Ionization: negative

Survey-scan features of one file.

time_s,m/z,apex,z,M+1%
53,865.302,2.5e3,1,38
53,385.874,2.4e3,-,-
53,335.891,2.1e3,-,-
53,346.056,2.1e3,-,-
53,356.908,2.0e3,-,-
53,292.892,1.8e3,-,-
56,387.115,4.7e3,-,-
56,341.110,2.1e3,-,-
56,1135.664,1.7e3,1,72
58,207.060,2.9e3,-,-
58,446.080,1.5e3,-,-
61,160.957,3.2e3,-,-
64,304.113,1.5e3,-,-
85,218.962,1.5e4,-,-
85,220.959,9.6e3,-,-
85,349.106,3.7e3,-,-
85,162.954,2.1e3,-,-
88,404.847,1.3e3,-,-
90,303.950,1.2e3,-,-
93,494.034,5.7e3,-,-
96,258.916,3.5e3,-,-
96,434.878,1.8e3,-,-
99,432.881,3.0e3,-,-
99,697.214,2.1e3,-,-
99,336.859,1.7e3,-,-
103,364.893,7.8e3,-,-
103,366.890,4.8e3,1,12
105,320.903,1.6e3,-,-
108,320.887,3.1e3,-,-
111,562.022,2.3e3,-,-
111,394.891,1.2e3,-,-
132,417.094,1.4e3,-,-
141,394.108,8.4e3,1,18
141,1099.687,1.7e3,-,-
144,162.954,1.7e3,-,-
147,281.950,1.7e3,-,-
165,162.954,2.0e3,-,-
168,219.966,1.8e3,-,-
177,660.400,9.8e3,-,-
189,1148.701,1.9e3,-,-
204,876.333,1.0e4,-,-
207,1147.699,6.7e3,-,-
207,1214.683,1.7e3,-,-
220,416.908,1.8e3,-,-
220,944.321,1.6e3,-,-
222,418.905,1.4e3,-,-
225,416.091,7.5e3,-,-
232,264.968,5.7e3,-,-
232,242.944,2.8e3,-,-
232,162.954,2.0e3,-,-
235,348.920,4.7e3,-,-
235,266.965,3.6e3,-,-
235,1041.645,1.7e3,1,63
235,833.361,1.6e3,-,-
238,220.959,1.2e4,1,10
238,727.384,3.8e3,-,-
238,478.061,2.1e3,-,-
238,590.055,1.6e3,-,-
238,322.123,1.3e3,-,-
245,286.950,8.7e3,-,-
245,288.947,5.8e3,-,-
245,943.318,3.8e3,-,-
245,649.368,1.5e3,-,-
245,180.973,1.5e3,-,-
248,877.335,3.1e3,-,-
248,568.073,2.7e3,-,-
248,460.914,1.9e3,-,-
248,380.129,1.4e3,-,-
254,668.254,1.3e3,-,-
257,661.406,1.8e3,-,-
261,728.388,1.6e3,-,-
261,681.298,1.2e3,-,-
261,290.944,1.2e3,-,-
263,440.929,2.6e3,-,-
263,1213.680,2.1e3,-,-
266,462.911,2.3e3,-,-
266,570.070,1.9e3,-,-
266,248.961,1.7e3,-,-
269,350.917,3.0e3,1,12
269,438.932,1.8e3,-,-
269,310.931,1.7e3,-,-
281,462.083,9.5e3,-,-
281,322.942,8.9e3,-,-
281,226.966,7.3e3,-,-
281,360.941,6.5e3,-,-
281,356.924,4.5e3,-,-
282,561.907,1.3e4,-,-
282,690.045,5.4e3,-,-
282,462.902,4.0e3,-,-
282,558.887,2.3e3,-,-
284,655.897,8.5e3,-,-
284,683.892,8.5e3,-,-
284,754.829,7.7e3,-,-
284,246.960,7.6e3,-,-
284,476.919,7.2e3,-,-
284,591.902,6.9e3,-,-
284,658.894,4.6e3,-,-
285,576.065,1.4e4,-,-
285,540.913,1.4e4,1,43
285,678.881,8.2e3,-,-
285,656.892,7.9e3,-,-
285,654.895,6.8e3,-,-
285,264.928,5.7e3,-,-
285,500.954,4.2e3,-,-
285,649.892,4.0e3,-,-
286,674.887,1.5e4,-,-
286,675.888,1.5e4,-,-
286,788.874,1.3e4,1,57
286,677.884,9.6e3,-,-
286,957.850,8.1e3,-,-
286,276.961,7.8e3,-,-
286,684.889,7.7e3,-,-
286,646.893,5.5e3,-,-
286,577.885,4.1e3,-,-
287,756.828,1.1e4,-,-
287,701.889,9.6e3,-,-
287,128.981,8.1e3,-,-
287,617.401,8.0e3,-,-
287,426.885,4.8e3,-,-
289,909.846,1.4e4,2,74
289,958.848,1.3e4,1,85
289,851.853,1.2e4,-,-
289,737.373,1.2e4,-,-
289,730.383,1.1e4,-,-
289,616.402,1.1e4,-,-
289,731.383,1.1e4,-,-
289,679.881,1.0e4,-,-
289,1088.803,9.4e3,1,90
289,817.867,8.8e3,-,-
289,786.875,8.6e3,2,120
289,734.879,8.1e3,-,-
289,816.871,7.5e3,-,-
289,844.366,7.3e3,-,-
289,447.925,7.2e3,-,-
289,705.884,6.9e3,-,-
289,704.882,6.8e3,-,-
289,760.876,5.9e3,-,-
289,908.849,5.3e3,-,-
290,250.461,1.5e4,2,43
290,718.864,1.4e4,-,-
290,566.400,1.3e4,-,-
290,690.866,1.3e4,1,49
290,702.887,1.2e4,-,-
290,488.903,1.1e4,-,-
290,136.980,6.8e3,-,-
290,558.413,6.8e3,-,-
290,223.443,4.5e3,-,-
291,842.865,1.5e4,-,-
291,304.914,1.2e4,-,-
291,746.362,1.2e4,-,-
291,861.343,1.1e4,-,-
291,700.888,1.1e4,-,-
291,622.890,1.0e4,2,108
291,917.834,1.0e4,2,86
291,717.867,9.9e3,-,-
291,565.901,9.4e3,-,-
291,262.930,9.2e3,-,-
291,688.370,8.5e3,-,-
291,745.361,8.1e3,-,-
291,773.875,7.7e3,2,73
291,251.460,7.3e3,-,-
291,736.873,7.0e3,-,-
291,811.344,6.4e3,-,-
291,606.878,6.0e3,-,-
293,737.872,1.5e4,2,140
293,680.381,1.5e4,-,-
293,802.851,1.4e4,2,83
293,688.870,1.4e4,2,108
293,794.863,1.3e4,2,111
293,662.836,1.3e4,-,-
293,860.343,1.2e4,-,-
293,852.353,1.2e4,-,-
293,716.865,1.2e4,-,-
293,753.850,1.2e4,2,62
293,747.361,1.2e4,-,-
293,619.898,1.1e4,-,-
293,703.886,1.1e4,-,-
293,1087.809,8.6e3,-,-
293,989.800,7.4e3,-,-
293,560.411,6.6e3,-,-
293,772.807,6.5e3,-,-
293,729.383,6.2e3,-,-
293,974.325,6.0e3,-,-
293,517.399,3.5e3,-,-
294,634.874,1.4e4,-,-
294,776.817,1.3e4,-,-
294,276.954,1.3e4,-,-
294,868.835,1.1e4,-,-
294,719.863,1.0e4,-,-
294,632.380,9.8e3,-,-
294,244.964,9.1e3,-,-
294,990.800,8.7e3,-,-
294,258.450,8.5e3,-,-
294,201.459,8.5e3,-,-
294,692.861,8.4e3,-,-
294,631.379,7.8e3,-,-
294,144.469,7.1e3,-,-
294,504.898,3.3e3,-,-
295,174.956,1.1e4,-,-
295,490.900,7.9e3,-,-
